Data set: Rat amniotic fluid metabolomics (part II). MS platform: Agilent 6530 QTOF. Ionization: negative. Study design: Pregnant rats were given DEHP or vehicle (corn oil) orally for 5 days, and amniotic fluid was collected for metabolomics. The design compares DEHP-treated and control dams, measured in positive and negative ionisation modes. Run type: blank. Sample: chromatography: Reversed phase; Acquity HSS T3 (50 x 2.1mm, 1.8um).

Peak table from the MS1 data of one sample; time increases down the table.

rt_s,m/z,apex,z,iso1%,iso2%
28,160.841,5.1e3,-,-,-
28,170.870,2.2e3,-,-,-
28,148.949,4.4e3,-,-,-
29,278.908,9.3e3,1,19,46
29,408.870,5.7e3,-,-,-
29,150.947,1.8e3,-,-,-
29,564.829,9.3e3,-,-,-
29,678.810,8.4e3,1,29,25
29,392.892,7.5e3,1,30,52
29,808.770,5.7e3,-,-,-
29,652.812,4.1e3,-,-,-
29,308.906,3.2e3,-,-,-
29,694.788,2.8e3,-,-,-
29,552.842,2.8e3,-,-,-
29,322.940,2.6e3,-,-,-
29,524.850,2.2e3,-,-,-
29,438.864,2.1e3,-,-,-
29,523.856,1.6e3,-,-,-
30,792.791,9.5e3,1,46,46
30,662.833,9.2e3,1,49,-
30,777.812,5.9e3,-,-,-
30,634.841,5.0e3,-,-,-
30,636.834,4.2e3,-,-,-
30,292.932,4.0e3,-,-,-
30,422.887,3.9e3,1,29,-
30,906.771,3.5e3,1,86,-
30,536.864,3.5e3,-,-,-
30,720.820,2.9e3,2,44,-
30,178.950,2.4e3,-,-,-
30,842.789,2.1e3,-,-,-
30,844.791,1.9e3,-,-,-
30,835.799,1.9e3,-,-,-
30,727.814,1.8e3,-,-,-
30,771.808,1.6e3,-,-,-
30,796.789,1.4e3,-,-,-
30,778.811,6.5e3,-,-,-
30,646.855,6.2e3,1,54,56
30,618.856,5.7e3,1,56,101
30,506.874,5.4e3,1,42,-
30,406.912,5.2e3,-,-,-
30,500.918,5.1e3,-,-,-
30,130.967,4.6e3,-,-,-
30,760.838,4.4e3,-,-,-
30,761.833,3.8e3,-,-,-
30,602.874,3.8e3,-,-,-
30,890.792,3.2e3,-,-,-
30,501.921,3.2e3,-,-,-
30,769.819,2.6e3,-,-,-
30,266.925,2.5e3,-,-,-
30,894.779,2.0e3,-,-,-
30,631.878,2.0e3,-,-,-
30,864.790,1.7e3,-,-,-
30,711.832,1.7e3,-,-,-
30,833.804,1.7e3,-,-,-
30,821.800,1.6e3,-,-,-
31,600.862,8.1e3,-,-,-
31,616.840,6.6e3,-,-,-
31,276.956,5.0e3,-,-,-
31,488.889,4.3e3,-,-,-
31,246.961,3.6e3,-,-,-
31,714.836,3.2e3,-,-,-
31,745.846,1.6e3,-,-,-
31,867.803,1.5e3,-,-,-
31,372.902,1.1e4,-,-,-
31,622.857,9.7e3,-,-,-
31,556.877,6.3e3,-,-,-
31,454.927,5.2e3,-,-,-
31,684.827,4.8e3,-,-,-
31,736.833,4.6e3,-,-,-
31,584.882,4.1e3,-,-,-
31,784.831,2.2e3,-,-,-
31,754.826,2.1e3,1,77,-
31,686.840,1.8e3,-,-,-
32,576.864,1.1e4,-,-,-
32,508.876,1.0e4,-,-,-
32,440.888,9.9e3,-,-,-
32,409.935,9.5e3,-,-,-
32,674.864,7.2e3,-,-,-
32,690.845,6.9e3,-,-,-
32,494.900,5.1e3,-,-,-
32,630.876,3.9e3,-,-,-
32,706.826,3.3e3,-,-,-
32,624.862,3.2e3,-,-,-
32,744.854,2.5e3,-,-,-
32,874.811,2.0e3,-,-,-
32,805.825,1.8e3,-,-,-
32,837.823,1.5e3,-,-,-
32,598.855,8.4e3,-,-,-
32,666.843,7.9e3,-,-,-
32,530.868,7.3e3,-,-,-
32,712.837,7.1e3,-,-,-
32,734.830,6.7e3,-,-,-
32,764.848,6.5e3,-,-,-
32,802.818,6.0e3,1,34,-
32,870.807,5.3e3,1,40,-
32,462.879,4.6e3,-,-,-
32,848.815,4.6e3,-,-,-
32,984.791,2.7e3,-,-,-
33,740.843,9.4e3,-,-,-
33,808.829,8.8e3,-,-,-
33,128.959,5.2e3,-,-,-
33,688.833,4.4e3,-,-,-
33,960.779,3.1e3,-,-,-
33,240.928,7.9e3,-,-,-
33,216.937,3.1e3,-,-,-
33,640.842,3.1e3,-,-,-
34,213.085,1.1e4,-,-,-
34,298.887,8.9e3,-,-,-
34,230.899,8.9e3,-,-,-
34,414.987,7.4e3,-,-,-
34,199.070,6.0e3,-,-,-
34,354.847,4.1e3,-,-,-
34,145.096,4.0e3,-,-,-
34,356.845,3.9e3,-,-,-
35,222.049,4.8e3,-,-,-
35,172.023,1.8e3,-,-,-
36,278.829,1.1e4,-,-,-
36,276.832,8.6e3,-,-,-
36,220.871,7.2e3,-,-,-
36,280.828,5.9e3,-,-,-
36,292.808,4.0e3,-,-,-
36,336.788,3.1e3,-,-,-
36,334.792,1.9e3,-,-,-
36,191.995,1.5e3,-,-,-
36,143.035,7.0e3,-,-,-
36,59.015,5.9e3,-,-,-
36,160.915,3.7e3,-,-,-
36,782.697,1.8e3,-,-,-
36,740.701,1.6e3,-,-,-
37,722.733,3.0e3,-,-,-
37,854.638,2.2e3,-,-,-
37,326.758,1.0e4,-,-,-
37,174.087,1.0e4,-,-,-
37,286.771,9.3e3,-,-,-
37,124.007,8.4e3,-,-,-
37,282.777,7.6e3,-,-,-
37,108.902,7.2e3,-,-,-
37,96.923,6.2e3,-,-,-
37,344.729,5.7e3,-,-,-
37,203.021,4.8e3,-,-,-
37,532.900,3.3e3,-,-,-
37,606.832,3.2e3,-,-,-
37,530.902,3.2e3,-,-,-
37,590.858,2.9e3,-,-,-
37,840.663,2.9e3,-,-,-
37,604.836,2.7e3,-,-,-
37,546.878,2.6e3,-,-,-
37,588.861,2.3e3,-,-,-
37,608.832,2.1e3,-,-,-
37,838.669,2.1e3,-,-,-
37,622.802,1.7e3,-,-,-
37,205.019,1.7e3,-,-,-
38,367.104,8.8e3,-,-,-
38,212.839,7.5e3,-,-,-
38,154.883,7.0e3,-,-,-
38,110.899,5.9e3,-,-,-
38,450.963,5.7e3,-,-,-
38,226.815,5.4e3,-,-,-
38,204.004,5.3e3,-,-,-
38,466.936,4.0e3,-,-,-
38,166.860,3.7e3,-,-,-
38,154.923,3.6e3,-,-,-
38,452.960,3.5e3,-,-,-
38,474.942,3.3e3,-,-,-
38,468.932,3.3e3,-,-,-
38,982.990,2.8e3,-,-,-
38,228.813,2.3e3,-,-,-
38,526.890,2.2e3,-,-,-
38,955.968,8.3e3,1,26,35
38,490.878,2.6e3,-,-,-
39,752.996,2.8e3,-,-,-
39,408.978,7.4e3,-,-,-
39,395.001,6.0e3,-,-,-
40,525.014,1.1e4,-,-,-
40,715.035,4.0e3,-,-,-
40,861.100,3.2e3,-,-,-
41,693.052,8.2e3,-,-,-
41,839.109,5.1e3,-,-,-
41,818.127,2.8e3,-,-,-
41,985.170,6.0e3,1,40,-
41,709.031,4.5e3,-,-,-
41,651.090,2.3e3,-,-,-
42,549.021,8.3e3,-,-,-
42,979.162,8.3e3,1,36,-
42,112.986,5.9e3,-,-,-
42,863.116,4.2e3,1,36,-
42,747.071,3.4e3,-,-,-
42,796.153,3.1e3,-,-,-
42,763.046,2.4e3,-,-,-
42,695.075,2.3e3,-,-,-
42,310.930,1.9e3,-,-,-
42,841.134,1.0e4,1,35,-
42,819.149,8.7e3,1,32,11
42,644.085,4.8e3,-,-,-
42,741.063,4.5e3,1,24,-
42,857.110,4.5e3,1,32,22
42,405.991,2.4e3,-,-,-
42,522.034,2.2e3,-,-,-
42,995.134,2.0e3,1,46,43
43,725.091,9.4e3,1,26,-
44,552.084,6.9e3,-,-,-
44,574.066,2.1e3,-,-,-
44,669.031,1.9e3,1,50,-
44,972.139,5.2e3,1,81,-
45,944.213,1.9e3,-,-,-
45,405.029,3.5e3,-,-,-
45,981.146,2.8e3,1,42,-
45,112.938,1.9e3,-,-,-
45,671.091,1.7e3,-,-,-
46,645.094,6.9e3,1,27,54
46,959.177,5.9e3,1,34,-
46,658.068,5.5e3,-,-,-
46,273.074,3.1e3,-,-,-
46,650.121,2.4e3,-,-,-
46,482.096,2.3e3,-,-,-
46,669.054,2.2e3,1,44,-
46,157.014,1.8e3,-,-,-
46,357.002,1.6e3,-,-,-
46,344.999,4.7e3,-,-,-
46,950.159,3.2e3,-,-,-
46,254.982,3.0e3,-,-,-
46,961.159,2.2e3,1,43,-
46,983.130,1.8e3,-,-,-
47,913.207,5.6e3,1,35,15
47,951.167,3.6e3,1,47,-
47,988.115,1.5e3,-,-,-
47,922.226,2.3e3,-,-,-
48,622.102,7.8e3,-,-,-
48,556.992,3.3e3,1,21,-
48,667.054,1.9e3,1,33,-
48,198.992,1.5e3,-,-,-
49,795.150,5.7e3,-,-,-
49,352.958,3.6e3,-,-,-
49,104.982,2.5e3,-,-,-
49,354.954,2.2e3,-,-,-
49,356.971,1.7e3,-,-,-
49,253.051,1.5e3,-,-,-
49,96.932,8.5e3,-,-,-
49,156.972,6.1e3,-,-,-
49,391.011,2.7e3,-,-,-
49,669.030,1.9e3,-,-,-
49,773.166,1.5e3,1,41,-
50,69.002,5.1e3,-,-,-
50,306.894,2.2e3,-,-,-
50,304.892,1.6e3,-,-,-
50,372.061,1.5e3,-,-,-
50,118.997,6.7e3,1,8,-
50,165.968,4.6e3,-,-,-
50,296.020,3.9e3,-,-,-
50,308.055,3.2e3,-,-,-
50,458.036,3.1e3,-,-,-
50,225.969,2.9e3,-,-,-
50,480.023,2.5e3,-,-,-
50,985.171,2.3e3,-,-,-
50,796.153,1.8e3,-,-,-
50,651.087,1.6e3,-,-,-
50,811.123,1.5e3,-,-,-
51,658.043,6.6e3,1,51,-
51,185.951,5.0e3,-,-,-
51,216.974,4.1e3,-,-,-
51,318.002,2.8e3,-,-,-
51,464.053,2.5e3,-,-,-
51,333.052,2.2e3,-,-,-
51,444.958,2.2e3,-,-,-
51,352.014,1.9e3,-,-,-
51,502.008,1.9e3,-,-,-
51,187.950,1.9e3,-,-,-
51,638.118,1.7e3,-,-,-
51,255.980,1.6e3,-,-,-
51,350.980,5.0e3,-,-,-
51,336.009,4.8e3,-,-,-
51,687.049,2.6e3,-,-,-
51,325.000,1.8e3,-,-,-
51,329.998,1.8e3,-,-,-
53,116.034,4.6e3,-,-,-
53,233.031,2.9e3,-,-,-
54,808.261,1.5e3,-,-,-
55,346.014,9.5e3,-,-,-
55,128.991,6.4e3,-,-,-
55,432.983,2.3e3,-,-,-
55,455.972,1.7e3,-,-,-
55,514.050,3.2e3,-,-,-
55,817.139,2.8e3,1,36,-
55,862.422,1.5e3,-,-,-
56,240.006,5.3e3,1,17,-
56,218.023,2.8e3,-,-,-
56,811.122,2.5e3,1,37,-
56,503.041,1.0e4,1,24,-
56,96.931,7.0e3,-,-,-
56,160.020,6.8e3,-,-,-
56,795.152,6.5e3,1,34,15
56,216.971,5.3e3,-,-,-
56,318.004,4.7e3,-,-,-
56,333.051,4.0e3,1,22,-
56,525.023,3.7e3,-,-,-
56,364.997,3.3e3,-,-,-
56,519.013,3.2e3,1,30,-
56,296.020,2.6e3,-,-,-
57,269.044,4.7e3,-,-,-
57,197.021,2.3e3,-,-,-
57,185.014,1.6e3,-,-,-
57,826.084,1.5e3,1,55,-
57,461.078,1.5e3,-,-,-
57,346.993,9.3e3,1,20,-
57,497.029,6.1e3,1,26,-
57,180.020,6.0e3,1,17,-
57,306.992,5.8e3,-,-,-
57,391.006,3.9e3,-,-,-
57,687.053,3.7e3,1,29,-
57,601.017,2.0e3,-,-,-
57,709.036,1.9e3,1,38,-
58,325.000,1.1e4,1,15,-
58,515.035,5.0e3,1,21,-
58,69.002,4.7e3,-,-,-
58,693.062,4.1e3,1,31,-
58,533.975,3.5e3,1,33,-
58,384.992,3.5e3,-,-,-
58,294.968,2.9e3,-,-,-
58,537.010,1.9e3,-,-,-
58,148.002,1.8e3,-,-,-
58,444.959,1.7e3,-,-,-
58,234.966,1.7e3,-,-,-
58,306.895,1.7e3,-,-,-
58,665.067,4.6e3,1,35,-
58,469.010,2.8e3,1,18,-
58,833.106,2.4e3,1,36,-
58,462.993,2.3e3,-,-,-
58,855.090,2.0e3,1,46,-
58,579.031,1.4e3,-,-,-
59,133.010,5.3e3,-,-,-
59,182.975,4.4e3,-,-,-
59,540.996,4.1e3,1,27,23
59,562.986,3.2e3,1,25,-
59,123.975,2.9e3,-,-,-
59,839.119,2.4e3,1,31,-
59,861.103,2.0e3,-,-,-
59,877.077,2.0e3,-,-,-
59,378.978,1.5e3,-,-,-
59,168.096,1.4e3,-,-,-
59,372.968,8.5e3,-,-,-
59,737.033,4.7e3,1,26,-
59,715.047,3.7e3,1,28,-
59,623.002,2.6e3,1,26,-
59,731.023,2.3e3,1,29,-
59,454.970,2.0e3,-,-,-
59,753.008,1.5e3,-,-,-
60,286.930,5.7e3,-,-,-
60,414.953,3.7e3,-,-,-
60,564.996,3.2e3,-,-,-
60,739.045,1.6e3,-,-,-
60,755.019,1.5e3,-,-,-
60,571.010,7.1e3,1,22,-
60,396.966,4.6e3,-,-,-
60,202.963,3.2e3,-,-,-
60,695.080,2.7e3,1,35,-
60,586.984,1.9e3,-,-,-
60,161.006,1.8e3,-,-,-
60,476.950,1.5e3,1,25,-
61,595.013,2.2e3,1,28,-
61,717.061,2.0e3,-,-,-
61,557.976,1.8e3,1,48,-
61,592.993,1.6e3,-,-,-
61,404.990,7.7e3,1,19,-
61,402.974,5.0e3,1,21,-
61,426.973,2.7e3,-,-,-
61,543.014,1.6e3,-,-,-
62,302.992,8.5e3,-,-,-
62,505.058,8.1e3,-,-,-
62,527.040,4.3e3,1,29,-
62,226.935,4.3e3,-,-,-
62,521.027,1.7e3,-,-,-
62,448.960,1.7e3,-,-,-
62,248.937,5.3e3,-,-,-
62,246.998,4.9e3,-,-,-
62,225.018,4.1e3,-,-,-
62,208.933,3.5e3,-,-,-
62,270.920,2.3e3,-,-,-
62,318.963,1.8e3,-,-,-
63,128.983,6.8e3,-,-,-
63,148.940,5.0e3,-,-,-
63,258.960,3.1e3,-,-,-
63,268.984,2.3e3,-,-,-
63,392.967,1.9e3,-,-,-
63,370.979,1.8e3,-,-,-
63,328.993,4.8e3,-,-,-
63,432.980,2.7e3,-,-,-
63,350.978,2.4e3,-,-,-
63,262.976,1.9e3,-,-,-
64,112.947,4.9e3,-,-,-
64,240.004,2.3e3,-,-,-
64,188.997,2.2e3,-,-,-
64,209.022,1.7e3,-,-,-
64,147.992,1.6e3,-,-,-
64,170.968,4.4e3,-,-,-
64,314.027,3.6e3,-,-,-
64,330.988,3.0e3,-,-,-
64,176.992,2.6e3,-,-,-
64,196.919,1.6e3,-,-,-
66,174.978,9.4e3,-,-,-
66,113.023,5.0e3,-,-,-
